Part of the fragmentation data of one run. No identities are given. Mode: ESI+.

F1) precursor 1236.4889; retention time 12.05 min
964.5182 [50]  898.5327 [75]  896.5350 [156]
830.5628 [170]  829.5659 [425]  828.5543 [1000]
828.4968 [244]  770.4785 [51]  770.4219 [57]
769.4771 [205]  725.5568 [118]  645.4786 [55]
430.9037 [91]  243.9404 [48]

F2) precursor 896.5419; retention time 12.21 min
830.5607 [149]  829.5583 [568]  828.5559 [1000]
828.4048 [74]  771.4884 [73]  770.4824 [363]
769.4794 [728]  725.5552 [49]  647.4968 [94]
646.4893 [391]  645.4836 [920]  624.5055 [75]
623.5067 [174]  146.9818 [448]

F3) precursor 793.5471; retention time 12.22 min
727.5623 [80]  726.5622 [347]  725.5572 [747]
668.4930 [78]  667.4918 [382]  666.4838 [1000]
648.5004 [51]  544.4946 [55]  543.4920 [352]
542.4885 [918]  226.9522 [80]  184.0719 [138]
164.0078 [64]  146.9820 [245]

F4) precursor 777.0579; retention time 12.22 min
770.4822 [209]  769.4811 [364]  726.5586 [468]
725.5607 [1000]  719.4644 [361]  667.4891 [231]
666.4865 [692]  645.4854 [467]  637.5225 [206]
595.4624 [368]  542.4890 [312]  226.9524 [253]
184.0724 [856]  146.9821 [537]

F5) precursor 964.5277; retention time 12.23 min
830.5577 [129]  829.5544 [482]  828.5526 [1000]
828.4050 [72]  770.4822 [280]  769.4776 [517]
725.5621 [117]  647.4894 [79]  646.4872 [239]
645.4866 [615]  623.4970 [76]  542.4861 [68]
226.9507 [206]  146.9821 [271]

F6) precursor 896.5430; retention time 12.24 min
830.5650 [106]  829.5615 [427]  828.5539 [1000]
771.4878 [85]  770.4846 [341]  769.4844 [682]
647.4889 [71]  646.4887 [389]  645.4849 [767]
623.5049 [134]  560.2654 [53]  362.9271 [51]
226.9522 [201]  146.9826 [451]

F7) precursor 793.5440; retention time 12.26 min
727.5721 [70]  726.5637 [366]  725.5533 [752]
668.5000 [95]  667.4866 [421]  666.4826 [1000]
544.4982 [76]  543.4957 [261]  542.4907 [992]
336.9299 [67]  226.9520 [159]  184.0721 [422]
164.0068 [83]  146.9813 [147]

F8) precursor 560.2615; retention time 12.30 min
560.2583 [1000]  558.2215 [25]  558.1639 [17]
289.9079 [43]  228.9508 [15]  226.9505 [36]
221.9112 [15]  220.9327 [19]  218.9178 [14]
216.9303 [17]  200.9495 [14]  159.9691 [13]
158.9661 [68]  117.0749 [18]

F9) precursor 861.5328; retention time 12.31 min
828.5588 [111]  727.5570 [107]  726.5676 [321]
726.5107 [170]  725.5526 [819]  668.5007 [107]
667.4956 [417]  666.4789 [1000]  645.4814 [125]
543.4852 [270]  542.4846 [771]  226.9541 [269]
184.0710 [182]  146.9818 [221]

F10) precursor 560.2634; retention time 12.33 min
560.2632 [1000]  558.2417 [21]  296.9233 [15]
226.9578 [24]  221.9220 [30]  220.9363 [17]
210.9070 [21]  208.9165 [25]  200.9489 [20]
158.9703 [31]  142.9414 [48]

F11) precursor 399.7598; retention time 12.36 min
274.0122 [213]  264.2686 [191]  258.0034 [44]
256.0022 [538]  254.0075 [32]  237.9914 [42]
237.9532 [34]  232.9473 [34]  214.9427 [70]
185.0749 [58]  184.0723 [1000]  135.1198 [32]
133.9738 [49]  104.1072 [48]

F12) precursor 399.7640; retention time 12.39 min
274.0146 [172]  273.0044 [34]  265.2584 [37]
264.2646 [125]  257.9896 [44]  257.0055 [49]
256.0025 [335]  237.9940 [39]  232.9539 [34]
214.9418 [54]  184.0730 [1000]  133.9702 [64]
115.9616 [35]  104.1040 [39]

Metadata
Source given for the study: animalia
Mass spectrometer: maXis
Preparation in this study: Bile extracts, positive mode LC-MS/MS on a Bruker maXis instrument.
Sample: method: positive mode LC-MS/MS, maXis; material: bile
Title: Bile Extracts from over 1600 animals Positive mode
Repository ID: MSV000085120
